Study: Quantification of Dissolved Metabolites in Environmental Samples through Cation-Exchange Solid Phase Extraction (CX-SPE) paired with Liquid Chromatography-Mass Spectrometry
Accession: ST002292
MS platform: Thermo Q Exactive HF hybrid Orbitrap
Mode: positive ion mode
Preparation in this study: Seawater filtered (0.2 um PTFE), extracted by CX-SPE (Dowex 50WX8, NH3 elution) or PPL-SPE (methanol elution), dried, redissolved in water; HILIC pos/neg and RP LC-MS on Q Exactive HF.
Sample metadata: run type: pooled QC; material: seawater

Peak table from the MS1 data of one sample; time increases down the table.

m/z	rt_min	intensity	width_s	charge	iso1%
502.787	14.88	8.7e4	17	-	-
278.862	14.88	7.9e4	19	-	-
340.865	14.88	5.9e4	24	-	-
473.976	14.88	5.7e4	29	-	-
264.884	14.88	5.5e4	19	-	-
252.138	14.88	5.4e4	17	-	-
460.814	14.88	4.0e4	20	-	-
144.934	14.88	3.6e4	27	-	-
384.832	14.88	3.3e4	16	-	-
343.296	14.88	2.9e4	31	-	-
401.869	14.88	2.6e4	16	-	-
593.925	14.88	2.5e4	21	-	-
312.041	14.88	2.4e4	20	-	-
591.403	14.88	2.4e4	9	-	-
732.774	14.88	1.9e4	10	-	-
742.684	14.88	1.8e4	6	-	-
492.324	14.88	1.7e4	156	-	-
165.071	14.88	1.7e4	10	-	-
482.781	14.88	1.7e4	10	-	-
384.221	14.88	1.4e4	89	-	-
397.974	14.88	1.3e4	8	-	-
322.946	14.88	1.3e4	13	-	-
126.078	14.91	2.8e4	209	-	-
190.108	14.93	1.7e4	105	-	-
101.035	14.93	1.3e4	25	-	-
306.852	14.95	9.8e4	17	-	-
224.979	14.95	4.6e4	63	-	-
426.802	14.95	3.3e4	9	-	-
303.902	14.95	2.4e4	18	-	-
456.840	14.95	1.7e4	32	-	-
325.884	14.95	1.7e4	9	-	-
286.866	14.95	1.5e4	11	-	-
166.916	14.96	3.0e4	36	-	-
478.822	14.96	2.2e4	10	-	-
324.850	14.96	1.5e4	12	-	-
223.945	14.98	4.1e4	41	-	-
346.844	14.98	3.0e4	13	-	-
300.844	14.98	2.5e4	14	-	-
447.347	14.98	1.3e4	42	-	-
376.008	14.99	3.0e4	36	-	-
322.826	14.99	2.2e4	13	-	-
198.124	14.99	1.4e4	158	-	-
384.221	14.99	1.4e4	13	-	-
116.028	14.99	1.3e4	7	-	-
180.894	15.01	6.9e4	55	-	-
220.887	15.01	2.6e4	51	-	-
454.861	15.01	2.3e4	16	-	-
222.879	15.01	2.2e4	49	-	-
412.816	15.01	1.6e4	16	-	-
449.905	15.01	1.5e4	40	-	-
256.263	15.01	1.4e4	64	-	-
495.958	15.01	1.3e4	10	-	-
108.045	15.01	1.3e4	13	-	-
179.035	15.03	1.0e5	63	-	-
181.034	15.03	5.0e4	61	-	-
222.911	15.03	3.9e4	63	-	-
358.872	15.03	2.4e4	12	-	-
270.885	15.04	6.2e4	93	-	-
82.538	15.06	1.5e4	16	-	-
262.872	15.06	1.4e4	12	-	-
115.050	15.06	1.3e4	185	-	-
144.113	15.08	2.0e4	78	-	-
208.934	15.13	1.5e4	45	-	-
167.107	15.14	1.3e4	25	-	-
285.229	15.19	1.4e4	37	-	-
67.030	15.21	1.4e4	12	-	-
442.859	15.22	1.6e4	106	-	-
230.916	15.24	1.5e4	41	-	-
420.877	15.28	1.5e4	43	-	-
286.859	15.28	1.4e4	55	-	-
245.079	15.32	2.8e4	85	-	-
218.936	15.32	2.2e4	391	-	-
151.035	15.32	1.4e4	42	-	-
250.051	15.36	5.3e4	136	-	-
294.952	15.37	4.5e4	189	-	-
217.107	15.37	1.6e4	77	-	-
262.872	15.37	1.3e4	37	-	-
135.102	15.37	1.3e4	23	-	-
193.095	15.39	2.8e4	147	-	-
304.175	15.39	1.7e4	164	-	-
166.975	15.41	2.6e4	393	-	-
360.867	15.41	1.9e4	71	-	-
73.065	15.41	1.3e4	33	-	-
70.041	15.41	1.3e4	15	-	-
212.033	15.42	4.4e4	393	-	-
181.170	15.42	1.3e4	40	-	-
89.060	15.44	1.6e4	62	-	-
114.055	15.44	1.4e4	70	-	-
94.546	15.44	1.3e4	46	-	-
362.023	15.46	1.7e4	61	-	-
141.102	15.46	1.3e4	91	-	-
227.139	15.47	1.3e4	28	-	-
405.199	15.49	4.3e4	112	-	-
102.075	15.49	1.3e4	73	-	-
94.046	15.52	8.8e4	207	-	-
108.081	15.52	1.3e4	107	-	-
376.849	15.54	1.4e4	48	-	-
397.398	15.55	1.4e4	57	-	-
278.903	15.60	2.5e4	392	-	-
151.035	15.62	1.6e4	29	-	-
313.996	15.62	1.4e4	27	-	-
122.060	15.64	1.4e4	132	-	-
244.024	15.65	1.4e4	32	-	-
78.956	15.70	3.8e4	395	-	-
146.926	15.77	1.3e4	18	-	-
164.107	15.80	1.5e4	216	-	-
97.051	15.82	2.1e4	15	-	-
186.912	15.82	1.6e4	77	-	-
112.062	15.83	9.0e4	16	-	-
96.056	15.83	6.7e4	17	-	-
212.074	15.83	5.6e4	41	-	-
120.056	15.83	3.7e4	18	-	-
70.041	15.83	2.4e4	12	-	-
85.051	15.83	2.1e4	18	-	-
106.065	15.83	1.9e4	14	-	-
84.081	15.83	1.6e4	24	-	-
134.097	15.83	1.5e4	15	-	-
120.081	15.83	1.5e4	31	-	-
239.149	15.83	1.5e4	46	-	-
140.143	15.83	1.4e4	84	-	-
148.112	15.85	1.7e4	173	-	-
144.081	15.85	1.6e4	26	-	-
227.139	15.85	1.6e4	33	-	-
447.347	15.87	1.8e4	251	-	-
252.025	15.90	1.8e4	387	-	-
142.098	15.90	1.5e4	87	-	-
113.046	15.90	1.4e4	39	-	-
121.076	15.90	1.3e4	45	-	-
140.118	15.90	1.3e4	15	-	-
140.959	15.93	2.7e4	389	-	-
137.071	15.95	1.5e4	206	-	-
101.079	15.95	1.5e4	33	-	-
187.945	15.96	1.4e4	77	-	-
167.093	15.98	1.4e4	134	-	-
108.045	16.00	1.6e4	47	-	-
101.108	16.01	2.1e4	250	-	-
304.175	16.06	1.5e4	95	-	-
224.881	16.09	1.9e4	21	-	-
369.101	16.09	1.4e4	5	-	-
184.889	16.11	3.1e4	27	-	-
162.907	16.11	1.9e4	22	-	-
292.036	16.11	1.3e4	70	-	-
126.970	16.14	1.9e4	59	-	-
226.905	16.14	1.3e4	87	-	-
135.102	16.18	1.3e4	17	-	-
250.025	16.19	1.7e4	33	-	-
145.097	16.26	1.3e4	27	-	-
229.199	16.27	1.7e4	60	-	-
134.118	16.27	1.5e4	28	-	-
151.035	16.27	1.4e4	16	-	-
416.373	16.27	1.4e4	20	-	-
274.057	16.29	1.4e4	97	-	-
167.107	16.36	1.3e4	44	-	-
181.170	16.39	1.4e4	34	-	-
228.105	16.49	1.4e4	8	-	-
141.113	16.54	1.3e4	30	-	-
358.872	16.67	1.3e4	14	-	-
164.107	16.70	1.3e4	174	-	-
82.538	16.72	1.7e4	40	-	-
152.047	16.73	1.3e4	72	-	-
322.911	16.75	3.7e4	168	-	-
139.075	16.75	1.3e4	34	-	-
400.887	16.78	5.0e4	198	-	-
492.324	16.78	1.4e4	29	-	-
133.097	16.88	6.5e4	43	-	-
304.899	16.88	2.3e4	153	-	-
79.042	16.90	1.3e4	64	-	-
94.546	16.93	1.6e4	52	-	-
89.060	16.93	1.4e4	99	-	-
396.916	16.98	2.5e4	114	-	-
442.859	17.00	1.4e4	37	-	-
404.859	17.00	1.4e4	26	-	-
123.007	17.05	1.4e4	168	-	-
128.071	17.06	1.3e4	71	-	-
266.915	17.13	2.5e4	165	-	-
88.059	17.13	1.5e4	35	-	-
391.960	17.14	1.5e4	111	-	-
244.933	17.16	3.0e4	152	-	-
113.046	17.21	1.3e4	47	-	-
445.383	17.26	1.7e4	69	-	-
241.155	17.26	1.3e4	26	-	-
105.045	17.36	5.0e4	78	-	-
422.868	17.36	3.0e4	255	-	-
382.877	17.36	2.6e4	223	-	-
181.170	17.42	1.4e4	63	-	-
70.041	17.47	1.8e4	29	-	-
280.984	17.52	2.4e4	296	-	-
399.891	17.52	1.6e4	139	-	-
120.081	17.52	1.4e4	15	-	-
84.081	17.52	1.3e4	15	-	-
151.035	17.54	2.3e4	84	-	-
216.095	17.59	2.7e4	209	-	-
151.097	17.59	1.6e4	129	-	-
358.872	17.59	1.5e4	11	-	-
95.044	17.65	1.9e4	117	-	-
140.143	17.67	1.5e4	37	-	-
344.892	17.69	2.2e4	179	-	-
404.859	17.70	1.5e4	61	-	-
412.390	17.70	1.3e4	59	-	-
155.087	17.74	4.6e4	303	-	-
165.071	17.74	2.2e4	205	-	-
199.108	17.80	1.5e4	36	-	-
197.017	17.82	8.7e4	425	-	-
126.970	17.82	1.8e4	44	-	-
352.921	17.82	1.5e4	57	-	-
274.994	17.83	1.8e4	363	-	-
223.977	17.83	1.3e4	14	-	-
193.134	17.85	1.4e4	70	-	-
94.046	17.87	9.4e4	197	-	-
401.886	17.87	1.7e4	201	-	-
179.990	17.90	3.3e4	327	-	-
152.047	17.92	1.4e4	28	-	-
142.098	17.93	1.5e4	56	-	-
208.934	17.93	1.4e4	53	-	-
83.015	18.11	1.7e4	92	-	-
358.872	18.16	1.5e4	31	-	-
105.111	18.18	5.6e4	22	-	-
60.067	18.21	9.0e4	725	-	-
221.017	18.21	6.2e4	425	-	-
176.139	18.21	1.7e4	316	-	-
313.072	18.26	1.3e4	13	-	-
141.983	18.29	1.5e4	38	-	-
297.960	18.31	4.7e4	317	-	-
257.968	18.31	2.4e4	356	-	-
167.093	18.43	1.4e4	35	-	-
70.041	18.44	1.5e4	24	-	-
112.062	18.46	5.1e4	25	-	-
288.883	18.46	1.3e4	19	-	-
97.051	18.47	1.5e4	21	-	-
144.081	18.49	1.4e4	19	-	-
256.059	18.56	2.1e4	150	-	-
268.250	18.56	1.6e4	144	-	-
231.134	18.56	1.4e4	49	-	-
445.383	18.57	1.3e4	7	-	-
61.061	18.62	4.9e4	589	-	-
152.047	18.64	1.6e4	7	-	-
105.045	18.65	4.1e4	95	-	-
296.052	18.65	2.4e4	209	-	-
94.546	18.67	1.4e4	120	-	-
121.029	18.70	1.3e4	21	-	-
181.170	18.77	1.3e4	99	-	-
180.109	18.80	1.7e4	338	-	-
134.118	18.88	3.1e4	3	-	-
134.118	18.98	1.4e4	11	-	-
167.093	19.00	1.6e4	40	-	-
71.050	19.00	1.3e4	102	-	-
147.113	19.01	1.9e4	34	-	-
112.062	19.05	6.8e4	17	-	-
96.056	19.05	5.5e4	13	-	-
80.948	19.05	4.1e4	392	-	-
120.056	19.05	3.5e4	16	-	-
70.041	19.05	2.1e4	19	-	-
108.045	19.05	1.7e4	31	-	-
84.081	19.05	1.6e4	44	-	-
167.107	19.05	1.6e4	81	-	-
444.848	19.05	1.4e4	42	-	-
376.008	19.05	1.4e4	8	-	-
492.324	19.05	1.4e4	15	-	-
61.068	19.06	3.8e4	354	-	-
97.051	19.06	2.3e4	15	-	-
115.095	19.08	1.3e4	82	-	-
313.072	19.10	1.5e4	60	-	-
136.076	19.10	1.3e4	44	-	-
458.025	19.11	1.8e4	208	-	-
85.051	19.13	1.7e4	32	-	-
202.180	19.18	1.9e4	307	-	-
113.046	19.18	1.3e4	129	-	-
273.146	19.18	1.3e4	27	-	-
233.968	19.19	2.8e4	252	-	-
148.112	19.19	1.4e4	40	-	-
150.091	19.19	1.3e4	9	-	-
102.034	19.21	1.3e4	31	-	-
300.885	19.24	2.6e4	36	-	-
202.997	19.24	1.5e4	29	-	-
161.999	19.26	1.3e4	8	-	-
269.125	19.28	1.3e4	34	-	-
222.879	19.29	1.3e4	27	-	-
94.546	19.32	1.6e4	14	-	-
139.075	19.32	1.3e4	4	-	-
311.945	19.36	2.2e4	61	-	-
460.823	19.36	1.3e4	34	-	-
141.102	19.39	1.4e4	61	-	-
544.807	19.41	1.4e4	19	-	-
273.146	19.41	1.4e4	27	-	-
358.881	19.41	1.3e4	19	-	-
231.134	19.44	1.4e4	67	-	-
152.047	19.50	1.4e4	79	-	-
89.060	19.59	1.3e4	48	-	-
206.046	19.62	1.3e4	102	-	-
358.872	19.64	1.3e4	8	-	-
216.012	19.65	2.0e4	291	-	-
352.259	19.65	1.3e4	21	-	-
174.001	19.70	3.6e4	344	-	-
418.893	19.73	2.8e4	159	-	-
123.007	19.73	1.6e4	179	-	-
444.849	19.73	1.5e4	6	-	-
365.207	19.73	1.3e4	41	-	-
164.007	19.75	8.4e4	312	-	-
452.881	19.75	4.3e4	258	1	21
351.938	19.75	3.5e4	252	-	-
102.034	19.75	1.3e4	38	-	-
98.097	19.77	1.3e4	39	-	-
82.945	19.80	1.6e4	392	-	-
219.983	19.82	2.7e4	257	-	-
362.023	19.82	1.7e4	111	-	-
256.984	19.83	2.8e4	380	-	-
164.930	19.88	1.5e4	77	-	-
315.971	19.90	1.4e4	34	-	-
378.901	19.91	3.0e4	147	-	-
180.039	19.91	1.3e4	14	-	-
175.119	19.95	9.5e4	28	-	-
115.095	20.01	1.3e4	39	-	-
460.823	20.05	1.4e4	6	-	-
352.921	20.05	1.4e4	129	-	-
230.140	20.05	1.3e4	58	-	-
88.022	20.06	1.5e4	85	-	-
102.034	20.10	1.5e4	20	-	-
184.075	20.10	1.4e4	81	-	-
136.062	20.11	1.5e4	52	-	-
202.997	20.11	1.4e4	116	-	-
198.950	20.11	1.4e4	41	-	-
181.034	20.13	8.6e4	237	-	-
164.107	20.14	1.3e4	13	-	-
218.949	20.18	3.2e4	229	-	-
163.033	20.18	1.8e4	215	-	-
207.018	20.19	2.5e4	55	-	-
189.020	20.19	2.5e4	247	-	-
167.107	20.19	1.3e4	30	-	-
136.076	20.19	1.3e4	93	-	-
208.934	20.21	2.5e4	38	-	-
178.986	20.23	2.6e4	58	-	-
230.916	20.23	2.6e4	51	-	-
193.002	20.24	3.5e4	52	-	-
145.019	20.24	1.5e4	100	-	-
474.268	20.24	1.4e4	7	-	-
230.065	20.26	1.4e4	302	-	-
180.982	20.26	1.3e4	30	-	-
458.025	20.28	1.6e4	111	-	-
94.546	20.28	1.4e4	63	-	-
115.964	20.29	1.9e4	81	-	-
144.043	20.31	3.0e4	317	-	-
340.916	20.31	1.5e4	173	-	-
214.984	20.31	1.4e4	62	-	-
164.971	20.31	1.4e4	54	-	-
194.997	20.37	1.4e4	52	-	-
156.991	20.39	2.8e4	182	-	-
232.912	20.39	1.3e4	17	-	-
139.988	20.41	3.9e4	67	-	-
141.983	20.41	1.7e4	108	-	-
180.964	20.41	1.7e4	175	-	-
376.008	20.41	1.3e4	13	-	-
100.025	20.42	9.3e4	248	-	-
226.905	20.42	1.9e4	218	-	-
102.022	20.42	1.8e4	183	-	-
365.207	20.42	1.5e4	45	-	-
380.900	20.42	1.5e4	185	-	-
196.967	20.42	1.4e4	168	-	-
227.212	20.50	1.4e4	25	-	-
198.950	20.54	1.4e4	25	-	-
180.982	20.54	1.3e4	14	-	-
70.041	20.55	2.3e4	19	-	-
149.060	20.55	1.5e4	90	-	-
97.051	20.57	1.9e4	19	-	-
108.045	20.57	1.6e4	34	-	-
382.877	20.59	1.7e4	67	-	-
240.918	20.59	1.6e4	345	-	-
84.081	20.60	1.4e4	28	-	-
136.062	20.60	1.3e4	27	-	-
296.926	20.62	5.0e4	260	-	-
375.937	20.62	4.2e4	315	-	-
496.871	20.62	1.3e4	28	-	-
273.960	20.63	2.2e4	236	-	-
121.966	20.67	2.2e4	75	-	-
203.956	20.67	1.7e4	138	-	-
139.075	20.68	1.4e4	77	-	-
398.872	20.72	1.3e4	15	-	-
94.025	20.73	1.3e4	25	-	-
376.849	20.75	1.9e4	136	-	-
262.903	20.75	1.8e4	148	-	-
544.807	20.75	1.4e4	42	-	-
98.097	20.76	1.4e4	52	-	-
460.824	20.78	1.4e4	13	-	-
310.877	20.81	4.5e4	185	-	-
318.112	20.81	1.5e4	28	-	-
476.842	20.83	2.8e4	200	-	-
130.958	20.83	1.7e4	228	-	-
186.912	20.86	2.4e4	159	-	-
202.922	20.88	4.1e4	173	-	-
444.848	20.89	1.4e4	55	-	-
286.859	20.89	1.3e4	78	-	-
145.076	20.93	4.2e4	278	-	-
102.034	20.93	1.6e4	45	-	-
103.095	20.93	1.3e4	7	-	-
288.883	20.94	1.6e4	139	-	-
166.065	20.96	9.1e4	428	-	-
140.971	20.96	3.2e4	211	-	-
165.071	20.96	2.6e4	183	-	-
187.945	20.96	2.4e4	159	-	-
152.047	20.96	1.4e4	58	-	-
136.062	20.96	1.3e4	44	-	-
